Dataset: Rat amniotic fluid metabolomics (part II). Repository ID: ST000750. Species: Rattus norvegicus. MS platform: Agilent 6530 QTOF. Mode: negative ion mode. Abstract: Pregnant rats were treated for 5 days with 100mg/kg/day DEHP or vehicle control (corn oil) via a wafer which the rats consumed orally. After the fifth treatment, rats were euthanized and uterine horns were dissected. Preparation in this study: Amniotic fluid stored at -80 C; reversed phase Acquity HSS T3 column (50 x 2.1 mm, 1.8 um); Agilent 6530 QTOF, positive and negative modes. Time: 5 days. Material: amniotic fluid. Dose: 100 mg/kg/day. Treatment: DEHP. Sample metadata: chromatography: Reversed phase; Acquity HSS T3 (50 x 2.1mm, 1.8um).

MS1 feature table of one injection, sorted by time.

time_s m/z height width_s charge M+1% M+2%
1391 567.536 2.2e3 4 - - -
1391 725.492 2.1e3 3 1 44 -
1391 381.194 2.1e3 3 - - -
1391 398.213 2.1e3 3 - - -
1391 499.177 2.1e3 5 1 40 -
1391 498.145 2.0e3 3 - - -
1391 460.178 1.9e3 4 - - -
1391 708.463 1.6e3 4 - - -
1391 967.005 1.6e3 83 - - -
1391 688.449 1.5e3 3 - - -
1391 647.476 1.4e3 3 - - -
1391 450.186 1.4e3 4 - - -
1391 441.154 1.4e3 2 - - -
1391 849.434 1.3e3 4 - - -
1391 446.103 1.2e3 4 - - -
1391 477.198 1.2e3 5 1 36 61
1391 737.449 1.2e3 5 1 70 51
1391 777.436 1.2e3 3 - - -
1391 451.178 1.1e3 3 - - -
1391 496.145 1.1e3 3 - - -
1391 649.475 1.0e3 3 - - -
1391 715.466 9.3e2 3 - - -
1391 436.203 9.2e2 4 - - -
1391 313.170 3.8e3 27 - - -
1391 787.463 2.9e3 4 1 48 -
1391 442.152 2.6e3 3 1 29 -
1391 415.131 2.6e3 5 - - -
1391 419.164 2.1e3 4 - - -
1391 418.161 2.1e3 4 - - -
1391 542.166 1.6e3 4 - - -
1391 755.410 1.2e3 2 1 61 44
1391 805.425 9.3e2 3 - - -
1391 462.167 9.1e2 4 - - -
1392 549.197 3.7e3 5 1 26 -
1392 471.187 2.6e3 5 1 36 -
1392 470.198 2.4e3 5 - - -
1392 507.112 1.4e3 3 - - -
1392 932.748 1.3e3 4 1 71 -
1392 539.170 1.3e3 5 - - -
1392 509.111 1.3e3 7 1 41 44
1392 435.195 1.1e3 6 - - -
1392 917.417 9.2e2 4 1 58 -
1392 518.147 9.1e2 4 - - -
1392 617.183 1.8e3 6 - - -
1392 611.168 1.7e3 4 - - -
1392 442.233 1.5e3 3 - - -
1392 483.327 1.1e3 16 - - -
1392 585.167 9.9e2 6 - - -
1392 591.183 9.9e2 7 - - -
1392 519.141 9.6e2 5 1 55 -
1393 711.176 2.3e3 2 1 50 -
1393 679.154 1.3e3 6 1 29 -
1394 583.256 2.8e3 4 1 34 -
1394 581.238 2.4e3 4 1 40 -
1394 643.277 2.4e3 4 1 48 -
1394 231.931 1.1e3 14 - - -
1394 104.953 9.2e2 21 - - -
1395 395.272 1.5e3 4 - - -
1395 191.861 1.5e3 22 - - -
1395 497.192 9.9e2 3 - - -
1395 369.239 1.4e3 9 - - -
1395 507.222 1.2e3 4 - - -
1395 427.280 1.2e3 3 - - -
1395 459.217 1.0e3 3 - - -
1396 148.934 1.1e3 6 - - -
1396 207.923 1.2e3 32 - - -
1397 215.870 9.5e2 7 - - -
1397 459.223 1.0e3 16 - - -
1397 441.133 9.1e2 6 - - -
1399 248.963 2.4e3 54 - - -
1399 297.279 2.1e3 4 - - -
1399 446.905 1.1e3 10 - - -
1399 576.860 9.5e2 11 - - -
1399 323.214 9.4e2 23 - - -
1400 440.888 1.9e3 48 - - -
1400 300.903 1.2e3 7 - - -
1400 967.003 1.1e3 20 - - -
1401 530.170 1.1e3 16 - - -
1401 381.260 9.3e2 11 - - -
1401 175.956 1.1e3 7 - - -
1402 148.934 1.1e3 6 - - -
1402 188.904 9.4e2 9 - - -
1403 887.559 1.1e3 45 - - -
1403 194.922 9.9e2 7 - - -
1403 385.311 2.3e3 3 - - -
1403 162.932 1.1e3 23 - - -
1404 104.951 1.1e3 13 - - -
1404 238.933 9.6e2 26 - - -
1404 211.918 9.5e2 12 - - -
1405 174.868 1.1e3 19 - - -
1406 587.407 1.0e3 4 - - -
1407 316.947 9.3e2 11 - - -
1407 102.953 2.9e3 5 - - -
1407 570.845 1.0e3 47 - - -
1408 482.876 1.1e3 46 - - -
1409 102.934 3.1e3 5 - - -
1409 148.931 1.2e3 7 - - -
1410 173.926 3.6e3 26 - - -
1410 361.311 1.4e3 3 - - -
1411 397.328 9.6e2 3 - - -
1412 761.544 2.1e3 4 1 50 19
1413 885.550 4.1e3 77 - - -
1413 207.926 1.1e3 6 - - -
1413 284.930 9.6e2 13 - - -
1414 149.919 1.3e3 23 - - -
1415 173.957 2.1e3 27 - - -
1415 326.187 1.0e3 5 - - -
1416 232.916 1.6e3 32 - - -
1416 446.904 1.3e3 29 - - -
1416 369.243 1.0e3 6 - - -
1417 102.945 2.9e3 29 - - -
1417 709.503 1.1e3 3 - - -
1417 787.521 1.1e3 3 1 38 -
1418 378.918 2.0e3 106 - - -
1418 550.864 9.6e2 24 - - -
1418 362.944 1.0e3 8 - - -
1419 544.845 9.2e2 32 - - -
1419 104.952 1.0e3 15 - - -
1419 346.903 9.6e2 24 - - -
1420 722.498 2.7e3 4 1 51 -
1420 337.311 1.1e3 4 - - -
1420 372.901 1.8e3 49 - - -
1421 102.947 2.8e3 7 - - -
1421 278.905 1.0e3 9 - - -
1422 207.836 3.9e3 47 - - -
1422 886.554 2.1e3 51 - - -
1422 906.618 2.4e3 3 1 34 18
1422 896.588 1.6e3 3 1 45 44
1422 165.895 1.6e3 35 - - -
1422 218.956 1.4e3 30 - - -
1422 169.834 9.2e2 16 - - -
1423 735.521 3.2e3 4 1 44 45
1423 203.886 2.6e3 49 - - -
1423 813.538 2.2e3 4 1 47 -
1423 207.921 1.1e3 11 - - -
1423 284.266 1.0e3 9 - - -
1423 134.864 3.4e3 9 - - -
1423 179.842 9.2e2 23 - - -
1424 269.840 1.0e3 26 - - -
1424 233.861 1.2e3 26 - - -
1424 231.930 1.2e3 30 - - -
1425 284.930 9.8e2 17 - - -
1425 191.861 1.7e3 24 - - -
1426 313.171 1.5e3 5 - - -
1426 149.920 1.3e3 32 - - -
1426 207.924 1.2e3 13 - - -
1426 217.869 1.0e3 4 - - -
1426 983.994 1.4e3 141 - - -
1426 198.931 1.1e3 38 - - -
1427 748.516 3.3e3 5 1 41 17
1427 132.869 3.7e3 140 - - -
1428 279.869 9.7e2 21 - - -
1428 763.559 2.9e3 3 1 46 14
1428 733.550 1.6e3 4 - - -
1429 414.889 1.3e3 48 - - -
1429 132.939 4.1e3 47 - - -
1429 508.875 1.4e3 46 - - -
1430 231.933 1.1e3 5 - - -
1430 278.905 1.1e3 7 - - -
1430 284.268 9.8e2 5 - - -
1431 102.945 2.9e3 4 - - -
1431 149.917 1.2e3 12 - - -
1432 125.874 1.6e3 31 - - -
1432 798.528 1.5e3 5 1 59 -
1433 812.551 2.6e3 3 1 49 -
1433 802.524 9.3e2 4 1 61 69
1433 182.899 1.8e3 43 - - -
1433 233.860 1.1e3 10 - - -
1434 180.972 1.4e3 96 - - -
1434 368.890 1.2e3 52 - - -
1434 774.528 2.4e3 6 1 50 22
1435 232.917 1.4e3 6 - - -
1435 446.904 9.6e2 8 - - -
1436 794.556 1.4e3 4 1 46 -
1436 300.902 1.1e3 24 - - -
1436 217.865 1.0e3 37 - - -
1437 102.946 2.6e3 3 - - -
1437 271.838 1.0e3 6 - - -
1437 269.838 9.3e2 9 - - -
1437 393.170 1.2e3 3 - - -
1437 162.932 1.1e3 19 - - -
1437 612.831 1.0e3 35 - - -
1437 233.863 1.0e3 4 - - -
1438 205.840 4.5e3 47 - - -
1438 824.545 2.7e3 5 1 55 21
1438 104.953 9.9e2 17 - - -
1439 193.857 1.4e3 30 - - -
1439 209.834 1.7e3 28 - - -
1440 570.467 1.4e3 4 - - -
1440 760.552 1.1e3 5 1 50 -
1440 169.835 9.5e2 6 - - -
1441 482.331 1.6e3 14 - - -
1441 770.577 1.2e3 5 1 55 -
1441 150.932 9.7e2 15 - - -
1441 221.941 9.5e2 7 - - -
1441 379.267 2.5e3 6 - - -
1441 194.923 2.1e3 6 - - -
1441 873.510 1.9e3 5 - - -
1441 820.566 1.8e3 5 1 49 -
1441 489.214 1.5e3 45 - - -
1441 456.218 1.4e3 4 - - -
1441 175.959 1.1e3 9 - - -
1441 400.159 9.3e2 4 - - -
1441 215.958 9.3e2 5 - - -
1442 805.524 4.0e3 5 1 51 47
1442 102.937 4.0e3 3 - - -
1442 231.931 2.9e3 7 - - -
1442 951.526 2.4e3 5 1 53 27
1442 935.481 1.5e3 5 1 50 -
1442 126.881 1.3e3 11 - - -
1442 941.500 1.2e3 5 - - -
1442 219.952 1.2e3 9 - - -
1442 180.899 1.1e3 9 - - -
1442 327.186 9.9e2 6 - - -
1442 104.929 9.7e2 8 - - -
1442 945.509 4.7e3 6 1 53 -
1442 833.516 2.8e3 5 1 58 30
1442 428.186 2.7e3 5 1 43 -
1442 867.499 1.7e3 5 1 57 62
1443 218.954 2.7e3 9 - - -
1443 115.955 2.7e3 11 - - -
1443 348.946 1.9e3 7 - - -
1443 483.329 1.4e3 12 - - -
1443 232.921 1.2e3 3 - - -
1443 344.092 1.1e3 4 - - -
1443 221.902 1.1e3 10 - - -
1443 712.639 1.0e3 7 1 50 60
1443 384.163 9.6e2 9 - - -
1443 209.922 9.1e2 7 - - -
1443 874.553 2.8e3 3 1 54 23
1443 159.947 2.7e3 7 - - -
1443 832.522 2.0e3 3 - - -
1443 381.261 1.2e3 13 - - -
1443 363.946 1.0e3 10 - - -
1444 138.895 3.7e3 33 - - -
1444 140.896 1.1e3 21 - - -
1444 338.905 9.7e2 8 - - -
1444 102.934 2.9e3 7 - - -
1444 393.160 1.2e3 13 - - -
1444 316.936 9.6e2 5 - - -
1445 174.868 1.5e3 48 - - -
1445 774.530 1.2e3 3 1 51 -
1445 159.949 2.4e3 4 - - -
1445 588.476 1.1e3 4 - - -
1446 148.929 1.4e3 5 - - -
1446 327.181 1.1e3 6 - - -
1446 481.330 3.0e3 9 - - -
1446 850.560 2.8e3 5 1 55 23
1446 742.499 1.6e3 4 1 46 39
1446 195.812 1.5e3 6 - - -
1446 125.874 1.5e3 31 - - -
1447 818.516 4.1e3 4 1 47 -
1447 339.327 2.2e3 4 - - -
1447 184.896 1.8e3 8 - - -
1447 880.490 1.7e3 4 1 53 -
1447 193.857 1.5e3 20 - - -
1447 808.490 1.5e3 3 1 48 -
1447 194.926 1.4e3 3 - - -
1447 887.534 1.1e3 3 - - -
1447 189.870 9.5e2 9 - - -
1447 886.545 2.0e3 19 - - -
1447 741.503 1.7e3 4 - - -
1447 233.862 1.2e3 3 - - -
1447 271.834 1.2e3 17 - - -
1448 800.545 1.4e3 13 1 45 -
1448 619.287 1.1e3 14 1 47 -
1448 175.957 9.0e2 17 - - -
1449 102.943 3.0e3 5 - - -
1449 232.917 1.4e3 19 - - -
1449 841.574 1.2e3 4 - - -
1449 576.201 1.2e3 5 1 49 100
1450 554.203 1.6e3 4 1 40 73
1450 544.173 1.5e3 4 - - -
1450 586.229 1.3e3 4 1 39 60
1450 546.171 1.3e3 5 - - -
1450 763.551 1.1e3 7 1 55 41
1451 209.833 1.6e3 19 - - -
1451 841.561 1.1e3 4 - - -
1452 365.342 1.7e3 4 1 29 -
1452 327.187 1.3e3 6 - - -
1452 201.889 4.2e3 31 - - -
1452 233.860 1.2e3 20 - - -
1453 393.166 1.6e3 12 - - -
1453 846.589 1.4e3 3 - - -
1453 179.841 1.2e3 10 - - -
1453 838.578 9.8e2 3 1 56 -
1453 169.834 9.6e2 13 - - -
1453 316.939 9.1e2 6 - - -
1454 912.521 2.1e3 6 1 47 21
1454 906.505 1.9e3 6 1 57 -
1454 836.571 1.8e3 3 - - -
1454 974.493 1.7e3 6 1 52 -
1454 834.507 1.5e3 6 - - -
1454 913.519 9.2e2 13 1 46 -
1454 134.884 3.8e3 3 - - -
1455 739.553 3.3e3 4 1 48 51
1455 835.521 1.3e3 6 - - -
1455 807.540 1.1e3 5 1 70 46
1455 338.906 9.6e2 6 - - -
1455 817.570 3.7e3 4 1 49 -
1455 879.542 2.0e3 4 1 61 -
1455 215.872 1.4e3 4 - - -
1455 947.530 1.3e3 5 - - -
1455 369.239 1.3e3 22 - - -
1455 187.874 1.1e3 18 - - -
1455 508.883 1.0e3 5 - - -
1456 126.880 9.3e2 4 - - -
1456 182.900 2.5e3 37 - - -
1456 918.549 2.0e3 4 1 51 20
1456 770.516 1.1e3 5 1 45 -
1456 400.158 1.0e3 4 - - -
1457 348.953 1.7e3 7 - - -
1457 980.512 1.3e3 6 1 49 32
1457 184.898 1.6e3 56 - - -
1457 369.236 1.0e3 3 - - -
1458 761.581 2.7e3 5 - - -
1458 102.953 2.0e3 3 - - -
1458 554.203 1.5e3 4 1 48 82
1458 327.185 1.5e3 4 - - -
1458 544.174 1.3e3 4 1 50 102
1459 316.932 9.8e2 5 - - -
1459 171.139 2.4e3 35 - - -
1460 738.507 2.0e3 5 - - -
1460 348.945 1.9e3 8 - - -
1460 739.520 1.2e3 4 - - -
1460 887.545 9.4e2 7 - - -
1460 456.218 1.7e3 7 1 45 -
1460 369.241 1.0e3 5 - - -
1461 173.958 4.8e3 18 - - -
1461 956.515 4.6e3 5 1 59 23
1461 962.535 3.6e3 5 1 56 -
1461 428.188 3.2e3 8 1 37 -
1461 884.519 2.4e3 5 - - -
1461 391.288 2.3e3 10 1 29 -
1461 194.925 2.3e3 19 - - -
1461 403.165 2.1e3 7 1 29 -
1461 284.267 1.6e3 30 - - -
1461 381.260 1.5e3 23 - - -
1461 952.506 1.3e3 4 - - -
1461 946.490 1.1e3 6 1 49 54
1461 140.894 1.0e3 3 - - -
1461 301.237 9.6e2 17 - - -
1461 323.218 9.5e2 23 - - -
1461 203.972 2.7e3 21 - - -
1461 953.522 9.4e2 8 - - -
1461 400.159 9.1e2 7 - - -
1461 171.946 9.1e2 23 - - -
1462 207.923 2.8e3 23 - - -
1462 193.942 1.1e3 36 - - -
1462 215.958 1.0e3 15 - - -
1462 269.247 9.6e2 20 - - -
1462 362.945 3.3e3 18 - - -
1462 858.541 1.6e3 3 1 67 -
1462 344.093 1.4e3 9 - - -
1462 159.979 1.2e3 14 - - -
1462 840.583 1.2e3 5 1 62 -
1462 150.931 1.1e3 12 - - -
1462 766.553 1.0e3 3 - - -
1462 405.162 1.0e3 8 - - -
1462 215.954 9.9e2 6 - - -
1463 668.456 4.6e3 4 1 52 -
1463 132.937 2.4e3 4 - - -
1463 775.599 1.2e3 4 - - -
1463 260.913 9.2e2 8 - - -
1463 431.194 9.5e2 17 - - -
1463 661.373 9.3e2 3 - - -
1464 227.201 3.2e3 16 - - -
1464 938.535 2.2e3 6 1 57 -
1464 256.236 2.1e3 33 - - -
1464 928.508 9.5e2 5 - - -
1464 876.579 9.3e2 3 1 71 -
1464 792.531 4.7e3 5 1 42 44
1464 134.864 3.6e3 12 - - -
1464 849.615 2.7e3 5 1 71 -
1464 932.520 2.3e3 5 1 55 -
1464 128.880 2.3e3 47 - - -
1464 938.541 2.1e3 4 1 62 -
1464 348.952 2.0e3 6 - - -
1464 148.932 1.8e3 12 - - -
1464 860.523 1.6e3 5 1 59 60
1464 338.907 1.3e3 10 - - -
1464 140.898 1.1e3 7 - - -
1465 138.894 3.8e3 19 - - -
1465 269.839 1.1e3 31 - - -
1465 323.212 1.0e3 7 - - -
1465 232.917 1.3e3 12 - - -
1466 187.874 1.1e3 6 - - -
1467 352.918 1.9e3 34 - - -
1467 215.869 1.6e3 32 - - -
1467 271.834 1.1e3 10 - - -
1467 203.886 2.8e3 29 - - -
1467 191.862 2.0e3 31 - - -
1467 984.001 1.4e3 5 1 31 -
1467 233.861 1.3e3 8 - - -
1467 127.871 1.1e3 31 - - -
1467 271.837 1.0e3 9 - - -
1468 207.837 4.6e3 31 - - -
1468 764.528 3.1e3 4 1 50 -
1468 193.858 1.6e3 9 - - -
1468 508.876 1.2e3 23 - - -
